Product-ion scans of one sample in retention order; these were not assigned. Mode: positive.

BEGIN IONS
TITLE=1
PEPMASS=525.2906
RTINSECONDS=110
84.083 19
120.087 14
185.936 15
204.887 13
211.151 14
224.930 14
230.893 12
240.102 12
248.901 23
264.872 16
266.915 13
282.881 15
295.124 13
312.779 13
347.823 12
382.769 12
392.050 15
395.264 13
443.139 13
444.231 15
473.712 13
525.289 100
END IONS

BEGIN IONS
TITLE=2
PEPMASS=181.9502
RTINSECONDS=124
84.045 10
84.957 11
95.976 12
96.974 16
97.969 100
98.974 15
100.932 16
101.951 12
113.966 10
115.058 12
116.969 11
118.944 21
126.966 10
128.935 17
131.974 18
133.076 11
136.088 10
136.961 16
137.077 11
138.995 9
141.957 17
147.041 10
END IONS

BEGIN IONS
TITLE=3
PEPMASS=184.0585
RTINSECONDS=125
83.941 11
90.030 11
95.970 10
97.970 100
98.962 21
98.977 21
99.973 11
100.932 17
113.964 42
115.964 10
115.984 10
116.971 19
118.942 24
122.975 11
128.940 10
128.960 10
141.923 10
141.959 18
145.989 10
149.007 10
152.067 12
182.088 9
END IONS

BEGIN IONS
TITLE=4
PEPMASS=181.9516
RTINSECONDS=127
57.974 10
84.089 14
84.962 14
95.974 11
97.019 11
97.969 100
98.969 16
98.985 9
104.013 11
113.965 65
114.950 10
117.973 11
118.942 25
126.968 10
127.976 13
130.981 10
131.978 10
136.953 14
150.966 11
152.060 11
159.971 11
180.090 11
END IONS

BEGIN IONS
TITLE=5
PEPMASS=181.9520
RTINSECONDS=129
49.979 10
81.914 8
84.959 9
89.987 9
96.970 9
97.969 100
98.898 18
98.976 15
100.931 23
104.968 9
106.036 18
108.964 10
113.965 24
118.944 28
123.896 8
126.963 9
131.974 16
136.953 17
141.958 9
156.972 9
158.908 8
169.959 8
END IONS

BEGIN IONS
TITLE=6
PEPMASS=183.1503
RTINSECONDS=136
64.961 8
73.936 7
97.968 100
98.968 9
99.966 8
100.934 9
105.035 8
106.052 10
113.963 33
116.970 21
117.949 7
118.941 7
127.976 7
131.974 19
136.953 16
138.056 8
139.053 11
141.929 8
151.120 8
153.055 9
154.961 8
170.969 7
END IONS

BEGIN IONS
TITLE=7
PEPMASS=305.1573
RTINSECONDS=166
86.098 11
97.042 11
98.979 9
137.056 14
162.105 10
165.976 11
168.926 9
176.117 10
180.069 11
191.887 9
219.953 10
225.930 10
225.964 12
226.896 10
228.958 10
229.051 11
238.933 11
246.155 10
255.120 13
256.879 9
278.018 10
305.159 100
END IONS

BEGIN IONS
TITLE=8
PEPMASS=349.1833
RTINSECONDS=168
87.045 9
133.028 8
138.082 9
141.069 8
148.978 7
152.075 8
157.132 6
176.196 9
185.135 7
188.111 7
197.026 7
204.053 8
221.814 8
227.106 7
227.990 7
242.944 7
259.937 6
267.079 10
285.089 15
290.193 7
305.116 6
349.182 100
END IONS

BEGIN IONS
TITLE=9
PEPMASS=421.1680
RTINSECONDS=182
110.072 6
112.091 6
130.087 8
156.910 6
163.020 6
195.086 6
200.889 6
215.136 6
232.090 6
277.087 8
301.087 8
305.151 10
313.204 8
319.316 6
329.375 6
331.209 7
338.895 6
345.159 7
357.204 8
363.162 62
364.163 20
421.167 100
END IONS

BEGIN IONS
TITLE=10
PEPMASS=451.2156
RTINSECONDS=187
87.047 3
102.056 3
157.107 3
172.101 5
201.129 3
213.132 3
239.939 3
241.138 3
254.103 6
310.144 3
334.951 3
354.820 3
359.249 4
371.111 3
376.978 3
392.802 3
393.208 29
394.216 5
407.182 6
408.196 3
417.985 3
451.215 100
END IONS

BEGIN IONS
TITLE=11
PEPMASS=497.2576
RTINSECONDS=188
110.071 17
156.098 14
172.098 30
197.130 12
224.147 12
276.172 13
277.098 14
283.002 12
331.113 13
332.768 14
333.795 15
336.032 12
349.122 14
385.052 12
397.790 17
425.009 12
438.652 14
450.880 14
457.842 12
479.248 61
480.246 21
497.254 100
END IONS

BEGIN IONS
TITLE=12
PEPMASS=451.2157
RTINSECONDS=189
172.102 4
186.121 3
235.082 2
237.941 2
249.092 2
254.102 4
256.156 3
267.978 2
297.978 2
302.127 3
349.152 2
349.179 3
359.245 3
361.373 3
364.167 2
393.210 35
393.261 3
394.216 8
395.212 3
398.801 3
435.220 4
451.214 100
END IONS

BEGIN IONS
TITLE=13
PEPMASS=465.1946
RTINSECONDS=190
110.074 6
111.096 3
115.089 5
121.089 3
129.100 3
141.074 3
190.017 3
194.085 4
211.065 5
277.098 4
297.058 4
303.997 3
310.043 3
335.417 3
349.184 8
350.186 3
370.029 3
407.187 64
408.195 12
410.804 3
449.177 3
465.195 100
END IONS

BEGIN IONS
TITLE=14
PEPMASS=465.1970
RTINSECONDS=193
110.978 8
140.000 9
156.078 8
158.083 9
179.010 9
206.111 8
242.091 8
254.105 9
268.944 9
286.946 8
293.056 8
329.045 8
330.842 8
349.187 21
374.433 10
376.058 8
376.193 8
407.190 60
408.198 13
409.188 8
445.697 8
465.197 100
END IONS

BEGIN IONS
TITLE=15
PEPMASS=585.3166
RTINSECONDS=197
87.052 4
129.108 4
213.122 4
249.098 3
257.271 4
265.155 3
270.954 3
273.082 3
309.147 3
423.392 3
437.230 4
440.061 3
482.298 4
489.994 4
490.800 4
491.055 4
532.398 4
542.261 4
567.304 35
568.309 11
583.292 8
585.318 100
END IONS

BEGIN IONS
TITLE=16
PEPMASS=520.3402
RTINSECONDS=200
89.062 51
90.066 14
103.041 24
112.086 15
130.089 13
133.086 100
176.103 18
177.115 20
277.114 12
298.937 12
324.936 15
377.832 12
403.449 12
420.955 13
423.724 14
433.035 12
436.961 14
437.356 12
442.012 13
500.141 13
503.314 23
511.784 12
END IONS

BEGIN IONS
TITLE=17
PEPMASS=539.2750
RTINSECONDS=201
86.061 1
117.090 1
148.067 1
165.061 1
229.058 1
237.142 1
257.093 1
261.099 1
267.104 1
286.007 1
302.163 1
314.152 1
396.207 1
437.240 2
481.268 12
481.332 1
482.274 5
482.326 1
500.346 1
516.698 1
523.301 1
539.275 100
END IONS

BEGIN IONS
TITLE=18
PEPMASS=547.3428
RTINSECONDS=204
87.046 24
89.062 46
103.041 46
110.075 12
130.067 12
131.073 25
133.089 100
134.093 24
156.014 39
157.020 15
167.082 12
175.103 12
177.117 17
186.116 16
235.118 13
340.984 20
350.977 12
358.995 30
377.006 17
424.103 12
427.273 16
547.346 15
END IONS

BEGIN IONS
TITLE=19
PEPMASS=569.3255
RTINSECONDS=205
92.052 6
108.047 10
109.052 1
130.020 3
132.018 2
156.015 92
157.016 8
158.012 5
159.013 1
285.027 61
286.029 7
287.022 20
288.026 3
289.021 1
569.326 100
END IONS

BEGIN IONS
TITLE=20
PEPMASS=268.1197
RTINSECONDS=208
84.081 15
87.046 13
100.079 13
101.061 100
102.064 11
105.035 14
110.076 15
110.982 19
112.079 13
118.969 12
129.077 12
129.100 13
160.071 14
166.997 14
167.097 21
172.099 31
174.023 12
186.115 37
195.976 11
197.132 13
222.155 12
226.068 12
END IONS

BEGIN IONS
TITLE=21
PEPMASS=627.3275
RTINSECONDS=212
73.940 6
129.070 7
171.118 6
172.101 8
207.133 7
211.143 8
222.119 6
272.170 9
303.114 6
371.143 6
385.166 6
406.104 8
435.831 6
459.376 6
487.451 7
489.375 7
549.873 7
569.325 7
570.332 7
583.543 6
596.415 6
627.330 100
END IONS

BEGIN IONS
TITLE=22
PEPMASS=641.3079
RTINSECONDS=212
101.084 4
114.962 4
179.983 4
186.111 6
215.973 6
219.096 4
383.342 4
400.213 4
414.831 4
430.478 4
449.064 4
468.319 4
480.942 4
513.571 4
525.294 5
539.089 4
540.391 4
563.119 4
582.273 4
583.301 21
604.280 4
641.306 100
END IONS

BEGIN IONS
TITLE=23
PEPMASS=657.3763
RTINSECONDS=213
55.086 11
102.057 12
167.112 10
168.139 12
169.135 10
172.100 12
214.920 11
231.129 10
237.062 11
311.925 10
329.665 11
343.069 15
404.751 12
424.186 10
446.292 11
446.511 14
464.404 14
512.918 14
540.312 10
584.231 11
628.211 12
657.375 100
END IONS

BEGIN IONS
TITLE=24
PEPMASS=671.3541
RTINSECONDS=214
104.049 5
115.088 5
131.083 6
172.097 5
239.148 5
274.134 5
301.872 4
340.904 5
341.135 4
399.064 5
401.466 4
413.019 5
416.756 5
448.222 5
466.715 5
468.551 4
487.472 6
531.042 5
593.059 5
613.337 8
614.354 4
671.354 100
END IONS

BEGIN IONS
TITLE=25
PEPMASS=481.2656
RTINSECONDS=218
82.057 8
84.048 6
130.093 7
172.097 10
200.024 7
242.144 6
262.114 6
271.258 6
304.929 7
313.201 6
316.035 6
347.041 6
356.912 7
359.927 8
362.791 6
383.201 6
394.963 7
411.205 7
420.969 6
430.187 8
435.506 8
481.266 100
END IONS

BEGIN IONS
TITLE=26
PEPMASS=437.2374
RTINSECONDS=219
73.011 13
74.957 14
129.105 21
130.089 13
141.959 16
158.083 22
181.144 13
226.063 13
229.020 13
254.104 13
261.875 14
282.991 13
327.659 13
330.927 13
342.074 14
348.401 13
353.170 15
360.677 13
371.007 14
393.968 16
403.450 13
437.238 100
END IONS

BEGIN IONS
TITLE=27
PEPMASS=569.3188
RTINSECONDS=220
84.082 13
129.109 27
154.943 13
205.029 16
217.005 13
220.979 16
221.845 13
245.085 19
255.030 15
257.104 15
286.062 16
304.175 14
345.169 14
360.160 13
394.935 13
445.161 13
463.789 13
485.129 16
486.431 13
497.315 16
537.785 13
569.320 100
END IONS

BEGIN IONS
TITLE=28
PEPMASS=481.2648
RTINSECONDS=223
126.094 10
129.108 15
146.057 9
147.119 9
152.071 9
158.969 10
172.098 24
184.080 8
211.143 10
225.099 8
242.911 8
245.068 9
283.120 10
308.950 8
335.113 8
342.868 9
345.154 10
372.194 8
387.144 9
395.033 9
439.225 8
481.264 100
END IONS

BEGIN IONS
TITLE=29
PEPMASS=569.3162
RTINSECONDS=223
101.077 15
122.060 16
149.941 16
186.000 16
251.168 15
315.049 15
338.857 17
348.066 19
365.927 15
367.881 15
381.055 16
403.857 16
419.244 17
443.200 17
448.446 15
449.975 15
458.465 16
463.283 16
478.949 16
497.536 15
567.293 15
569.315 100
END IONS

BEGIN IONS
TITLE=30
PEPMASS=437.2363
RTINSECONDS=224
110.074 21
114.963 12
120.063 11
125.073 11
133.079 11
161.089 12
172.095 18
180.901 11
181.087 12
193.074 15
227.061 13
239.094 13
249.963 12
252.954 12
302.012 12
303.132 20
308.045 12
331.193 12
345.678 12
358.206 12
361.726 13
437.239 100
END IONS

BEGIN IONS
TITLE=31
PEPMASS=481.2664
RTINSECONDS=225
82.892 9
97.078 9
129.103 16
150.094 8
172.024 9
188.074 9
203.105 10
203.136 8
205.006 9
212.993 8
250.123 8
253.135 8
284.168 11
290.110 8
301.100 8
335.852 9
356.036 9
362.316 9
385.401 8
437.078 9
448.185 8
481.265 100
END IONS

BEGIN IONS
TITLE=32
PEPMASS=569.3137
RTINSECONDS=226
86.098 14
116.078 15
129.100 20
145.069 12
201.160 14
213.089 13
260.101 13
325.025 14
330.922 14
340.379 13
365.983 13
371.679 13
384.834 12
402.191 14
419.841 14
423.928 12
425.969 13
433.998 13
481.155 15
504.801 15
524.393 13
569.318 100
END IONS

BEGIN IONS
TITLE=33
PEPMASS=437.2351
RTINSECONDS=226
84.081 10
95.971 8
140.089 8
141.136 8
203.987 8
226.071 9
227.070 8
243.068 8
245.072 10
263.073 9
267.101 8
277.088 8
281.171 9
307.898 8
315.180 8
335.039 8
337.160 8
341.951 8
348.848 8
365.383 9
372.235 8
437.237 100
END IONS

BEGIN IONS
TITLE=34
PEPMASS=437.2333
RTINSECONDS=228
84.045 12
84.098 13
84.961 13
91.044 12
93.070 14
110.071 29
129.105 11
130.067 11
130.089 13
136.079 20
188.966 12
197.129 22
207.078 11
217.112 16
250.220 11
301.137 11
331.262 11
342.844 12
374.882 18
383.899 16
405.731 11
437.235 100
END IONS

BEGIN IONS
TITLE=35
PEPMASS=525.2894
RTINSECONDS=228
110.071 11
115.050 6
120.081 6
136.078 9
151.072 8
155.098 6
187.120 7
227.109 7
231.084 8
255.076 6
261.983 6
313.212 7
331.216 7
337.985 7
339.002 6
345.825 6
345.976 6
354.933 7
384.027 7
391.177 6
421.349 6
525.289 100
END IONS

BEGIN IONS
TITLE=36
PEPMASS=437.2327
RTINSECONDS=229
110.070 12
111.073 14
129.103 13
130.088 10
154.082 11
169.053 12
170.060 10
173.102 12
174.002 10
187.088 12
192.016 10
192.965 10
211.143 10
240.084 10
266.127 17
271.193 10
276.106 10
332.323 10
357.210 13
362.201 10
430.192 10
437.234 100
END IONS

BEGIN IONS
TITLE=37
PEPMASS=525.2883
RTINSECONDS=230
111.066 11
120.083 11
171.963 10
175.121 11
181.098 11
195.092 10
201.125 11
209.100 11
272.130 10
278.022 10
279.140 15
305.183 10
321.071 13
324.105 10
329.186 10
344.857 11
359.867 11
368.375 11
377.893 11
476.201 11
478.338 11
525.289 100
END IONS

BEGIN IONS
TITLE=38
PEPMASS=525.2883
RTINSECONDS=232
87.047 13
110.071 12
129.105 10
132.081 11
158.088 9
159.091 11
172.101 10
197.132 10
212.140 9
251.066 11
265.097 9
268.788 9
324.122 9
326.927 9
341.102 9
344.207 10
344.750 9
400.892 11
471.938 9
477.768 9
485.656 9
525.288 100
END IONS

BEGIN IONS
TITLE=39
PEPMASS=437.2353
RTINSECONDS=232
84.085 11
110.073 17
121.084 14
129.102 13
172.098 22
217.129 9
240.034 10
260.149 11
271.115 11
285.952 11
286.135 10
288.073 10
302.719 9
306.932 12
307.127 10
333.247 10
366.163 9
387.987 11
396.202 11
414.890 9
423.118 10
437.236 100
END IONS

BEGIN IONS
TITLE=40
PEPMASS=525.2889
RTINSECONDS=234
84.084 8
136.093 7
184.104 8
186.116 10
193.994 8
216.126 7
226.119 7
263.091 7
279.811 8
284.147 9
321.092 9
336.911 7
350.803 9
351.780 7
377.291 7
382.778 7
393.141 8
395.428 9
406.239 7
416.893 7
423.359 7
525.289 100
END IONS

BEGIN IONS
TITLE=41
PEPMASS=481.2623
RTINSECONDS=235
87.048 9
144.110 10
151.089 8
172.093 8
173.130 11
175.116 8
177.100 8
186.113 19
197.133 8
203.105 14
208.116 8
224.028 8
282.953 8
287.080 8
359.020 8
362.830 8
369.200 9
413.779 8
440.946 8
455.757 8
474.287 8
481.263 100
END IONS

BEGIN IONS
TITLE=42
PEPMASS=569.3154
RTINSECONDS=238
96.980 13
101.062 19
110.943 13
129.102 25
186.114 19
196.084 13
199.113 13
212.147 12
285.177 12
302.059 14
373.306 12
378.814 15
392.267 13
404.875 15
412.381 12
431.922 12
442.508 12
462.012 13
472.474 13
486.112 13
532.155 13
569.315 100
END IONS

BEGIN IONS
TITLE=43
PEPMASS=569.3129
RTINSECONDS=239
113.110 15
159.076 21
161.045 18
165.071 14
173.097 13
185.089 14
231.081 13
233.128 15
305.034 14
310.029 15
321.156 14
324.169 13
337.967 13
347.083 13
360.920 18
381.131 13
424.169 14
431.195 13
485.244 13
525.676 13
567.300 14
569.313 100
END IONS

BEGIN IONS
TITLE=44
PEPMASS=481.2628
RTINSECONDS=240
81.072 9
89.066 8
99.009 8
100.076 11
104.082 7
110.072 7
172.097 15
203.102 13
209.131 9
262.160 11
275.126 8
277.114 8
283.072 8
289.169 8
298.147 8
306.173 8
321.932 8
341.175 8
402.992 7
436.747 7
479.294 10
481.262 100
END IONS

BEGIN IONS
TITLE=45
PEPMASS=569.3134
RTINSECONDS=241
84.080 14
115.086 14
147.120 15
160.078 13
172.099 14
178.037 11
183.158 14
235.114 12
259.790 11
283.079 12
300.120 13
328.964 13
354.959 11
363.439 13
395.751 13
430.221 11
437.404 13
455.225 12
458.561 14
468.016 12
498.767 13
569.317 100
END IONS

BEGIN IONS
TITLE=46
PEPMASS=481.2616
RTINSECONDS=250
61.891 13
84.087 11
95.063 13
96.043 11
111.077 11
130.076 12
172.103 11
176.080 11
180.061 11
186.045 11
189.092 13
212.106 12
235.129 14
254.036 11
274.925 11
338.146 11
357.387 12
359.423 12
363.167 11
412.732 13
467.359 11
481.262 100
END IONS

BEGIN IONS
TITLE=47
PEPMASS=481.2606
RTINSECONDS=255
99.054 9
110.072 17
120.079 9
120.099 11
129.102 12
155.001 9
172.104 9
221.858 12
235.122 11
259.174 9
288.779 11
300.095 9
305.047 12
308.122 11
325.985 9
333.184 10
353.107 10
359.210 9
366.008 10
408.151 9
442.222 9
481.261 100
END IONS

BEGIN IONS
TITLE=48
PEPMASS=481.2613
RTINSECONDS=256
84.087 9
111.077 8
115.092 11
121.912 9
129.099 14
169.105 8
172.095 12
176.903 10
223.088 9
247.035 10
248.894 9
256.136 8
287.111 9
313.355 8
314.979 8
322.135 8
348.876 8
374.915 9
386.937 8
395.149 9
461.689 9
481.261 100
END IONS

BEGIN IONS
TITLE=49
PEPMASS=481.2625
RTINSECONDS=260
86.097 10
87.043 10
109.066 10
110.074 9
126.085 8
129.102 20
132.968 9
158.090 8
167.082 9
183.160 13
211.148 9
214.032 9
247.016 9
279.082 11
295.038 8
306.009 9
332.902 10
338.968 9
340.943 8
361.440 10
392.821 9
481.261 100
END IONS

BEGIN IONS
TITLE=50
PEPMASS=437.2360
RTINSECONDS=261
102.056 16
110.072 14
116.073 10
116.953 10
156.074 17
159.094 11
169.133 18
170.096 10
171.083 10
211.038 10
213.082 10
221.065 11
221.098 10
263.842 11
287.126 10
300.337 11
311.160 12
319.135 11
363.386 10
372.855 11
374.808 12
437.234 100
END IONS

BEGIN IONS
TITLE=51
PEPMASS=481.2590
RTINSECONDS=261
84.957 9
87.045 11
112.087 10
115.086 9
129.102 9
130.090 10
132.108 11
144.076 11
147.113 10
149.055 9
158.070 9
166.966 9
172.100 12
204.122 9
219.096 9
281.082 9
287.251 11
303.902 9
312.933 10
402.657 10
416.827 10
481.260 100
END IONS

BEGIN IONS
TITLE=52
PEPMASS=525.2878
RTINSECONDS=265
86.095 11
121.102 13
127.122 9
139.093 9
160.076 10
169.133 10
183.158 9
226.127 10
230.156 9
266.123 11
323.079 9
323.132 9
327.786 10
340.089 9
355.206 12
382.855 10
385.469 9
402.717 10
449.020 10
504.491 9
514.127 10
525.290 100
END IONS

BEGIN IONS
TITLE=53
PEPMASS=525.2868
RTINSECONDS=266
112.048 10
127.051 10
172.096 9
184.076 9
204.145 11
213.085 9
259.056 10
285.196 9
316.898 10
320.156 8
323.103 9
330.053 9
332.025 9
333.050 9
338.690 9
380.123 9
381.009 9
408.654 9
416.734 9
484.298 9
498.450 9
525.286 100
END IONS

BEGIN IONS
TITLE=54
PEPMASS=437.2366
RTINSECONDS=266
97.072 14
101.022 12
110.075 13
129.102 12
130.086 20
136.071 12
172.062 16
172.094 20
176.161 12
186.131 12
195.080 12
225.084 17
255.050 12
257.086 20
276.138 13
310.151 14
337.856 14
358.713 13
360.111 12
377.950 14
393.191 12
437.235 100
END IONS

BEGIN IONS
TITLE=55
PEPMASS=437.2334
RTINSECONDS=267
84.083 11
95.086 11
110.074 10
120.082 11
129.101 12
154.081 11
159.081 14
166.058 11
169.110 11
172.094 12
172.134 10
222.946 11
254.117 11
270.169 11
290.070 11
307.133 11
311.370 11
375.092 10
375.188 12
383.336 10
393.877 10
437.235 100
END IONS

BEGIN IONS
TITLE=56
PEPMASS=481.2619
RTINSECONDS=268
77.039 17
99.060 11
110.071 12
130.090 13
157.099 10
172.097 18
217.940 10
240.129 13
245.104 12
281.078 10
282.136 12
320.891 12
325.128 10
327.001 11
352.964 10
354.703 10
356.968 12
369.128 11
388.338 10
398.474 11
419.705 10
481.260 100
END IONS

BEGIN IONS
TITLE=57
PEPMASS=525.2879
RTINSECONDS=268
83.058 8
91.057 10
130.089 7
155.100 7
172.097 7
197.106 7
199.123 7
219.095 7
231.119 8
235.125 7
268.127 7
307.670 8
319.138 9
401.102 8
402.440 8
405.257 8
434.742 8
436.513 8
448.729 7
477.745 8
497.944 8
525.286 100
END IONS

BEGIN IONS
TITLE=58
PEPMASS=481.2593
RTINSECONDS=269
83.064 9
102.056 10
112.090 8
124.075 8
129.103 21
136.079 11
172.099 12
172.996 9
178.145 8
184.030 8
188.905 8
193.100 14
235.116 8
250.949 8
287.050 8
307.036 9
314.133 8
320.855 9
336.969 9
386.859 8
436.236 8
481.263 100
END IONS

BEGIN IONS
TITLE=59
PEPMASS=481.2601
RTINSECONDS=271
93.047 9
98.973 11
102.058 9
103.054 15
110.072 16
130.089 9
157.074 10
183.002 9
186.091 9
217.120 10
253.175 9
262.143 16
311.922 11
349.219 9
353.690 9
374.841 9
405.798 9
417.222 9
417.421 10
434.167 10
452.819 10
481.265 100
END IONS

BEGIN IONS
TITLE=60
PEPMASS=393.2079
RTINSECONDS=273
85.094 13
129.103 13
130.087 16
133.993 13
149.025 23
153.109 16
168.916 15
175.124 15
195.025 16
214.920 16
222.949 15
251.073 15
265.158 19
267.016 13
274.081 16
285.096 19
291.179 15
324.846 13
333.174 13
342.888 13
348.992 14
393.208 100
END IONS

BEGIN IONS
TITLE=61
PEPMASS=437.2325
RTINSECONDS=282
101.070 11
110.073 17
119.051 11
120.084 10
131.036 10
136.081 14
157.054 11
166.114 11
171.080 11
226.067 15
236.982 11
240.091 13
247.091 10
255.022 10
299.122 11
301.123 10
409.828 11
418.151 10
425.225 11
431.743 10
435.222 12
437.236 100
END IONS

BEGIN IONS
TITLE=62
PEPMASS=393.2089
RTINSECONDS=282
83.062 14
84.050 16
97.070 12
106.979 13
108.045 14
110.074 12
116.076 13
120.074 14
157.067 14
175.002 14
194.897 13
218.111 13
234.118 12
253.924 14
255.060 15
257.086 14
281.011 14
301.206 12
316.025 12
323.146 12
329.175 13
393.209 100
END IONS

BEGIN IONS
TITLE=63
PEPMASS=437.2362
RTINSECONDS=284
85.085 12
101.953 12
110.976 11
129.102 15
175.116 13
182.054 11
212.094 10
235.178 10
243.949 10
250.000 12
275.129 10
293.068 11
297.097 12
299.121 11
319.092 15
337.663 10
340.093 10
355.195 11
427.734 11
428.203 11
430.728 10
437.237 100
END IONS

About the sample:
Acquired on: maXis
Run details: run type: blank
Project: Cave Bacteria Metabolic Profiling
